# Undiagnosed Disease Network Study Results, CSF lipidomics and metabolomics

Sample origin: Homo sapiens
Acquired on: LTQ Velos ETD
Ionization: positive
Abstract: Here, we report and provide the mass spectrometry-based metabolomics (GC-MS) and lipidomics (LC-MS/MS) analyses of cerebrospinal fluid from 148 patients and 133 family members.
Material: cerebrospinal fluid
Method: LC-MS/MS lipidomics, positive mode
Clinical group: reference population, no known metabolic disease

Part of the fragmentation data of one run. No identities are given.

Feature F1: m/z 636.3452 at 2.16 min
627.590|7;
619.283|100;
601.303|17;
573.291|10;
517.327|3;
411.201|2;
367.192|3;
323.152|5;
279.065|3;
235.068|4

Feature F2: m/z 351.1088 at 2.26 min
341.751|12;
334.168|9;
333.240|100;
332.368|27;
318.989|10;
308.247|15;
293.027|75;
291.126|11;
289.138|13;
219.158|9;
218.156|29;
211.244|13;
210.211|27;
171.104|39

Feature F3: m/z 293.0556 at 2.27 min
275.087|63;
261.040|100;
243.035|14;
235.206|2;
215.080|96;
197.065|41

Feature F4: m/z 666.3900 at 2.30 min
657.581|39;
649.383|100;
631.377|14

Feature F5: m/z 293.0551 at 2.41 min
274.992|56;
260.989|94;
242.991|12;
215.036|100;
197.022|38

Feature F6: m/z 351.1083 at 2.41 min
333.222|100;
332.328|43;
328.909|15;
318.014|15;
308.214|38;
293.168|52;
291.141|14;
267.188|24;
239.126|13;
218.242|30;
211.177|23;
210.086|43;
192.085|22;
171.168|68

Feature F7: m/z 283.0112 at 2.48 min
283.013|100;
265.187|9;
251.238|1;
239.234|8;
225.160|1;
223.096|3;
221.184|4;
210.973|1;
209.128|2;
195.158|4;
177.181|36;
141.009|1;
140.087|1;
133.079|40

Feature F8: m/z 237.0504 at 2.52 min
237.048|100;
220.056|12;
219.197|21;
218.055|3;
205.170|94;
191.094|3;
179.108|6;
173.135|5;
172.178|2;
163.101|2;
151.095|4;
141.111|4;
119.097|17;
104.138|10

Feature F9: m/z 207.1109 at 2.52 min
189.166|100;
188.015|6;
178.128|7;
175.172|8;
166.027|10;
164.141|13;
151.141|6;
149.077|19;
147.128|20;
132.177|8;
131.041|28;
123.024|10;
121.075|63;
118.927|8

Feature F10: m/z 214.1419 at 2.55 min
186.154|3;
185.193|3;
172.195|3;
169.836|3;
151.076|100;
150.129|7;
122.120|3;
113.090|3

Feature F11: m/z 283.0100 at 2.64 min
266.258|3;
265.225|27;
251.123|4;
247.191|4;
239.059|15;
223.072|12;
221.193|12;
209.138|4;
201.064|4;
195.133|23;
185.165|2;
177.103|100;
133.069|74;
89.061|52

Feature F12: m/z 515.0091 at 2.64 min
268.999|48;
186.996|100;
104.992|33

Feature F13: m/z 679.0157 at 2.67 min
268.999|100;
186.996|48;
104.992|11

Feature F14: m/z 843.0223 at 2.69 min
760.968|39;
760.003|3;
678.972|100;
678.181|10;
596.895|6;
514.896|18

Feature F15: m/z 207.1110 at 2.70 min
189.231|100;
179.162|22;
177.019|11;
175.026|5;
170.001|3;
165.121|27;
164.086|11;
149.067|20;
145.123|6;
135.155|5;
133.132|18;
132.091|7;
131.052|18;
123.142|12

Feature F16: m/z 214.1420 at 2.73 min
197.173|3;
195.243|6;
182.065|6;
152.169|6;
151.131|100;
150.031|4;
146.152|6

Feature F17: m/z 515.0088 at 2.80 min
268.999|44;
186.996|100;
104.992|33

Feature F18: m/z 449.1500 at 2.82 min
449.148|10;
393.087|100;
337.024|36;
260.993|5

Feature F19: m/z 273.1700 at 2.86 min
256.155|20;
255.275|100;
245.245|10;
241.241|18;
227.288|36;
215.178|8;
213.179|10;
196.158|11;
193.152|8;
175.154|10;
174.216|33;
139.089|10;
135.085|27;
133.066|69

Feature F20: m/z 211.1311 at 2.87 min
194.071|11;
193.116|100;
192.117|12;
183.196|20;
179.223|7;
175.189|10;
168.216|7;
165.139|10;
153.131|8;
151.157|13;
147.147|21;
125.089|12;
123.135|7;
109.139|6

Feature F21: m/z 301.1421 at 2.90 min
284.068|13;
283.205|100;
273.204|16;
269.187|17;
265.211|13;
259.193|18;
257.114|14;
255.212|19;
241.222|27;
240.270|14;
227.208|14;
219.025|14;
215.140|11;
196.086|94

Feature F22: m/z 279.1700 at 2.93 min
174.149|10;
149.024|2;
146.064|100;
134.118|3

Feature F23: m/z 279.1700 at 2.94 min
261.197|5;
205.043|10;
174.100|8;
149.084|2;
146.046|100;
134.109|4

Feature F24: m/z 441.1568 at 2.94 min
367.175|11;
353.193|14;
341.244|100;
309.167|11;
302.199|10;
301.214|13;
295.153|11;
195.100|13;
184.170|53;
181.084|17;
140.144|62;
128.954|35;
123.042|18;
102.091|66

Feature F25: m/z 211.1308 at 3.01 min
194.186|7;
193.117|100;
179.231|10;
175.161|12;
169.129|12;
165.183|13;
155.074|4;
153.147|8;
151.123|13;
149.158|3;
147.187|20;
135.120|2;
123.076|3;
111.090|2

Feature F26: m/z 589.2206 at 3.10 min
531.165|6;
253.098|100;
221.137|3;
197.081|2;
181.085|3;
177.113|15;
175.097|3;
137.057|2;
134.090|2;
133.086|49;
124.081|4;
103.039|3;
102.067|8

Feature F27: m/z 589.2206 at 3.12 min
581.012|7;
580.264|7;
572.149|12;
571.296|19;
546.735|12;
536.987|8;
531.182|88;
529.348|9;
524.806|7;
518.545|7;
517.619|100;
511.714|10;
507.265|8;
502.803|8

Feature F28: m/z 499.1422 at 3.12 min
499.142|11;
443.080|100;
387.151|2;
387.017|30;
331.087|5;
245.095|20;
213.009|20;
198.993|13;
189.032|16

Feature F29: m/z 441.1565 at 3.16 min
432.660|20;
424.342|17;
423.208|100;
409.299|22;
405.230|14;
395.420|17;
383.200|15;
381.243|37;
367.205|13;
361.195|34;
353.214|22;
311.167|22;
309.045|12;
253.116|11

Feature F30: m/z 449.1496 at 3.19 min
449.147|10;
393.087|100;
337.025|51;
329.117|7;
260.993|14;
164.922|2

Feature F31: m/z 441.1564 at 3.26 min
424.327|41;
423.261|100;
409.331|20;
405.230|17;
383.126|30;
382.380|20;
381.273|66;
367.251|25;
361.308|76;
353.322|24;
341.063|16;
311.212|39;
309.208|18;
295.243|18

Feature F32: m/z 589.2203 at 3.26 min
531.167|6;
449.287|3;
315.098|2;
279.077|2;
253.098|100;
177.112|12;
155.100|3;
146.094|3;
134.089|2;
133.086|35;
124.081|7;
103.039|2;
102.067|7

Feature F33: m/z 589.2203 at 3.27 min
580.112|11;
577.465|8;
572.173|9;
571.152|19;
546.636|40;
531.150|100;
530.323|7;
529.268|5;
518.183|11;
517.436|84;
511.671|6;
502.796|7;
488.060|7;
371.176|4

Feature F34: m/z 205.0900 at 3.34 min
188.133|12;
187.105|100;
177.182|40;
169.148|5;
163.182|25;
161.184|17;
155.975|3;
149.127|45;
147.177|11;
144.990|15;
135.123|8;
133.102|10;
121.049|4;
113.027|3

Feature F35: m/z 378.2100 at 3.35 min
360.222|9;
280.078|12;
279.077|100;
251.081|29;
236.070|11;
199.123|93;
172.067|7;
123.081|13;
115.076|12;
113.060|9;
106.065|41;
99.044|20;
97.065|11;
90.934|8

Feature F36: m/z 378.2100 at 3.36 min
369.344|25;
361.238|53;
360.238|100;
355.112|18;
346.390|29;
343.226|19;
342.244|15;
337.243|49;
336.169|21;
318.257|16;
279.158|67;
253.157|17;
113.093|27;
99.118|16

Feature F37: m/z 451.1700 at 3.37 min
433.154|51;
395.102|100;
387.194|59;
377.092|28;
369.183|7;
339.040|11;
331.131|65;
321.029|3;
313.120|3;
275.069|2;
231.079|5;
175.016|3;
165.032|10

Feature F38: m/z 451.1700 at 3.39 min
442.210|4;
434.039|3;
433.133|50;
395.712|3;
395.074|100;
393.263|5;
391.169|4;
387.185|51;
377.124|2;
331.138|4

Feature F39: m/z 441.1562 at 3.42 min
424.347|26;
423.263|72;
409.344|15;
405.082|18;
397.272|10;
395.240|14;
383.315|24;
381.237|51;
367.152|11;
361.323|100;
353.203|13;
309.190|10;
297.107|10;
266.990|15

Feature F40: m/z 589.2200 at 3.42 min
531.169|3;
450.289|6;
449.289|6;
346.402|2;
343.134|3;
253.098|100;
177.962|2;
177.112|13;
133.086|37;
132.826|2;
124.081|8;
122.928|2;
103.039|5;
102.067|4

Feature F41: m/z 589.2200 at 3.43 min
583.985|7;
581.075|7;
580.112|22;
571.447|12;
570.724|10;
546.701|14;
536.909|13;
531.172|100;
530.138|10;
529.038|9;
517.418|50;
502.871|8;
481.862|10;
480.976|28

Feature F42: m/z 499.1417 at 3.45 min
499.142|8;
443.080|100;
387.017|31;
245.094|34;
198.993|20;
189.032|24

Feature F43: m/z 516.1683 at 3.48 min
443.085|12;
401.215|51;
358.150|7;
342.258|4;
338.406|4;
177.112|35;
149.008|4;
133.086|100;
131.070|7;
124.081|6;
110.942|4;
109.873|4;
103.039|15;
102.068|20

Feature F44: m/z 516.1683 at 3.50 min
510.695|19;
507.765|26;
506.781|2;
504.989|4;
499.222|100;
498.468|7;
473.475|11;
463.390|7;
444.165|3

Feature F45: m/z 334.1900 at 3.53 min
316.203|100;
315.199|26;
306.018|40;
298.192|24;
276.008|49;
274.115|25;
169.086|84;
131.070|93;
123.080|26;
115.076|79;
113.059|73;
101.060|57;
99.044|91;
97.065|91

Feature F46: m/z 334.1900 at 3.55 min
317.138|100;
316.237|84;
299.176|18;
274.183|13;
171.206|33;
169.132|36;
167.103|20;
157.194|17;
149.153|18;
123.118|13;
115.072|24;
109.093|17;
101.052|39;
99.104|17

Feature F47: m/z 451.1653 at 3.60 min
442.793|2;
442.092|6;
433.122|50;
395.761|3;
395.081|100;
394.188|2;
391.286|3;
387.164|52;
377.146|2;
339.068|2;
331.185|4

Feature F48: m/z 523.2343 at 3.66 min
514.939|28;
514.217|64;
506.236|74;
505.156|54;
491.250|15;
467.100|8;
465.141|100;
463.174|52;
458.780|60;
444.851|9;
443.975|23;
415.813|12;
415.130|36;
391.302|8

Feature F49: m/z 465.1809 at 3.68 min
447.284|3;
433.774|2;
433.141|100;
409.127|46;
408.290|5;
387.194|62;
377.107|3;
331.179|4

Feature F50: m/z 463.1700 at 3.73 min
463.169|52;
407.103|100;
351.040|20;
275.009|16

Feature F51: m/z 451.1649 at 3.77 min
433.145|54;
410.161|3;
395.729|3;
395.082|100;
391.170|3;
387.205|55;
331.159|5

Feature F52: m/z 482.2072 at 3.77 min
426.115|26;
425.103|24;
408.302|14;
388.043|15;
386.207|30;
357.730|15;
283.175|44;
230.092|17;
195.043|20;
183.175|36;
177.112|37;
133.086|100;
128.952|14;
94.976|14

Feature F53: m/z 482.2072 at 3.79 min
465.226|100;
464.341|19;
463.269|3;
450.239|3;
447.206|4;
440.236|12;
426.155|5;
425.160|6;
424.231|5;
423.199|8;
422.223|8;
419.391|9;
401.301|4;
283.263|6

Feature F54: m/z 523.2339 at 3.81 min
514.977|89;
514.249|28;
506.167|32;
505.381|34;
487.452|7;
479.156|8;
465.223|100;
463.262|23;
458.736|39;
450.430|6;
447.136|6;
444.808|7;
444.181|23;
415.183|5

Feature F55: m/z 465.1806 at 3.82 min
433.767|3;
433.122|100;
409.099|42;
408.180|3;
387.141|64;
377.114|2;
331.113|4

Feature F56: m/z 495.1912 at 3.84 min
439.750|4;
439.079|100;
369.167|13

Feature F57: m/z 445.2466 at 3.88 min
436.738|21;
429.179|31;
428.265|100;
427.161|63;
409.224|13;
404.249|13;
402.000|7;
400.437|9;
399.284|14;
387.361|10;
369.310|10;
360.222|9;
271.237|32;
255.069|7

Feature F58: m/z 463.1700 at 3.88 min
463.169|50;
407.103|100;
351.040|21;
275.009|17

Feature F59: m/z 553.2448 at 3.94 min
544.977|6;
544.255|9;
541.443|4;
535.274|20;
517.272|4;
513.730|24;
509.213|13;
506.362|7;
495.152|100;
493.232|10;
491.212|9;
465.170|7;
437.029|6;
427.141|4

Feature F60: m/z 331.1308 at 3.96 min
331.133|97;
314.172|6;
313.204|26;
312.334|3;
301.231|3;
285.137|6;
275.063|100;
271.123|6;
253.154|5;
231.048|45;
227.047|10;
181.065|11;
175.035|77;
101.125|6

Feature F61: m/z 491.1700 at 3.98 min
474.187|3;
473.355|3;
449.834|3;
449.088|100;
435.057|28;
393.054|17;
353.299|2

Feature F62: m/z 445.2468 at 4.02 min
436.689|6;
429.112|12;
428.313|100;
427.307|26;
410.238|2;
399.412|3;
385.307|2;
357.225|2

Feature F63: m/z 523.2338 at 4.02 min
506.172|85;
497.607|21;
465.180|40;
463.159|41;
450.107|100;
433.151|52;
390.471|21;
193.176|19;
192.093|20;
151.877|18;
98.944|20

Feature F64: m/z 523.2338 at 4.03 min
514.510|40;
506.158|88;
505.273|11;
504.400|4;
484.486|3;
481.146|5;
473.214|6;
465.144|100;
463.113|41;
449.153|5;
445.085|6;
443.876|4;
393.240|4;
211.209|4

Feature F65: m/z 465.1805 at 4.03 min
433.784|2;
433.136|100;
409.144|51;
408.334|4;
387.187|65;
377.094|3;
331.152|4

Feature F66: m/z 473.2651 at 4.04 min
465.038|4;
465.001|5;
409.176|100;
357.147|22;
343.065|5;
291.234|8;
278.324|6;
273.772|5;
247.206|7;
204.148|5;
177.113|13;
133.086|47;
121.065|13;
102.068|8

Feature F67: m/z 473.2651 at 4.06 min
467.356|100;
464.404|3;
461.758|4;
456.266|6;
455.151|13;
437.277|3;
428.276|3;
427.151|5;
425.355|37;
417.370|3;
415.129|5;
409.205|5;
360.263|4;
353.055|4

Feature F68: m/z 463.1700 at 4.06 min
463.167|37;
407.103|100;
351.040|22;
275.009|13

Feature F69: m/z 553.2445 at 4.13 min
529.976|9;
495.191|100;
439.129|40;
383.255|7;
371.169|10;
369.182|11;
279.076|10;
275.079|9;
253.096|15;
177.112|18;
149.071|26;
133.087|60;
123.092|8;
102.068|26

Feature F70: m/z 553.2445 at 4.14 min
548.845|3;
544.432|13;
538.022|3;
535.305|9;
509.490|6;
506.902|4;
495.156|100;
493.282|8;
481.846|5;
481.051|20;
466.275|4;
465.131|8;
367.872|3;
352.713|3

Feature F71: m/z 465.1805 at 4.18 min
433.161|100;
409.145|50;
408.221|3;
387.197|65;
377.128|2;
331.135|4

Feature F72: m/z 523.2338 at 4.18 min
514.932|4;
505.981|15;
481.348|4;
477.220|4;
466.043|3;
465.219|100;
463.339|11;
425.282|4;
419.198|2;
404.183|2;
389.370|5;
349.983|6;
251.247|4;
174.077|3

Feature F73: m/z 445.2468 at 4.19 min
429.207|49;
428.251|100;
427.292|80;
422.212|13;
409.045|14;
387.194|19;
386.193|11;
385.088|28;
371.204|19;
333.173|17;
329.379|13;
313.177|21;
255.116|13;
169.087|12

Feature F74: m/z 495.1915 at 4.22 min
439.114|100;
369.182|12;
195.020|2

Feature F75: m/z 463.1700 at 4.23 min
463.166|27;
407.103|100;
351.040|21;
275.009|13

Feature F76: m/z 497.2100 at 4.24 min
479.218|26;
465.193|57;
447.158|22;
441.159|13;
440.154|10;
439.114|3;
419.980|3;
419.215|100;
401.230|41;
371.219|2;
301.167|3;
197.066|13

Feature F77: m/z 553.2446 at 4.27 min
548.917|3;
544.844|3;
544.117|11;
535.314|6;
506.452|8;
495.172|100;
493.188|4;
485.704|2;
481.863|5;
481.021|28;
466.975|3;
466.262|5;
465.270|4;
411.847|2

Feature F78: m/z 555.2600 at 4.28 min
546.736|2;
537.366|3;
513.468|3;
502.863|43;
497.198|100;
495.351|3;
493.040|55;
487.077|4

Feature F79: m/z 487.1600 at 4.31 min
482.095|88;
478.671|28;
469.376|16;
439.965|100;
434.306|13;
431.218|13;
415.987|13;
414.925|43

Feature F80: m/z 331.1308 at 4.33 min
313.148|9;
301.033|2;
275.016|100;
231.066|46;
227.044|10;
181.046|8;
175.002|70;
101.045|4;
83.076|11

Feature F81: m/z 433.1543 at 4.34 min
415.280|3;
414.290|5;
397.280|3;
396.270|6;
388.167|5;
387.166|4;
377.664|2;
377.040|100;
347.062|5;
320.994|19;
147.000|2

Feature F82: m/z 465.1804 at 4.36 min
433.167|100;
409.136|41;
408.198|4;
387.222|62;
377.134|3;
331.180|4

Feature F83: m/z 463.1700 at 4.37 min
463.166|23;
407.103|100;
351.040|21;
275.009|11

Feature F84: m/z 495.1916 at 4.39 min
439.104|100;
369.176|11

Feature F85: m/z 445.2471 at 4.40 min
436.362|16;
427.490|100;
426.409|26;
409.371|11;
399.312|19;
387.136|32;
385.183|12;
382.088|13;
371.249|16;
366.283|12;
363.350|11;
289.081|12;
206.085|13;
199.172|17

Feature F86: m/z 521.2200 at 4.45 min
515.127|45;
512.698|24;
504.315|43;
503.345|69;
485.267|33;
474.344|20;
469.231|18;
463.190|36;
461.189|37;
433.383|16;
428.775|100;
425.710|17;
409.207|15;
303.058|16

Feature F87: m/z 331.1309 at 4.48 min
313.149|5;
301.208|2;
275.041|100;
231.022|46;
227.036|10;
181.011|6;
175.052|74;
101.053|5;
83.062|10

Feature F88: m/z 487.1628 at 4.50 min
482.009|24;
479.482|7;
478.800|23;
478.037|100;
470.342|14;
469.211|14;
440.955|11;
440.044|57;
436.854|6;
434.180|8;
431.268|13;
426.242|7;
424.724|13;
415.172|9

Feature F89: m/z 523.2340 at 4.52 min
514.283|3;
511.355|5;
506.394|4;
505.241|8;
481.401|3;
475.986|5;
473.288|4;
467.368|4;
465.131|100;
463.226|13;
460.974|6;
395.311|3;
386.338|3;
196.921|3

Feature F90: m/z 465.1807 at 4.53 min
433.711|2;
433.109|100;
409.099|32;
387.146|66;
377.065|2;
331.118|4

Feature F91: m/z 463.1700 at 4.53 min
463.166|72;
407.103|100;
351.040|23;
275.009|16
